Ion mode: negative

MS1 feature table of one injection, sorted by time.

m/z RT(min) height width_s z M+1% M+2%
364.058 4.47 9.3e4 37 - - -
176.029 4.47 9.3e4 22 - - -
261.043 4.47 6.9e4 21 - - -
900.179 4.47 5.7e4 6 - - -
145.051 4.47 5.4e4 18 - - -
220.179 4.47 4.3e4 12 - - -
466.054 4.49 1.2e5 51 - - -
170.092 4.50 1.2e5 22 - - -
156.076 4.50 9.2e4 19 - - -
151.004 4.50 7.9e4 28 - - -
101.036 4.50 7.6e4 78 - - -
172.026 4.50 7.3e4 13 - - -
250.057 4.50 4.5e4 37 - - -
96.009 4.50 4.3e4 12 - - -
437.040 4.52 1.6e5 37 - - -
451.022 4.52 7.0e4 34 - - -
451.029 4.52 4.9e4 25 - - -
173.096 4.52 2.6e5 22 - - -
243.013 4.52 1.7e5 42 - - -
510.083 4.52 1.2e5 39 - - -
86.025 4.52 7.0e4 19 - - -
137.036 4.52 6.9e4 43 - - -
147.045 4.52 6.6e4 15 - - -
185.082 4.52 5.8e4 52 - - -
93.035 4.52 5.8e4 75 - - -
154.088 4.52 5.7e4 57 - - -
74.033 4.52 4.7e4 9 - - -
112.004 4.52 4.2e4 12 - - -
419.065 4.55 3.3e5 44 - - -
119.024 4.55 2.0e5 38 - - -
436.092 4.55 1.1e5 39 - - -
125.900 4.55 1.0e5 15 - - -
487.054 4.55 9.8e4 44 - - -
407.029 4.55 9.6e4 40 - - -
288.045 4.55 9.4e4 25 - - -
767.549 4.55 8.4e4 13 1 54 -
822.583 4.55 6.9e4 10 - - -
462.070 4.55 6.8e4 37 - - -
220.942 4.55 5.4e4 8 - - -
350.063 4.55 5.3e4 16 - - -
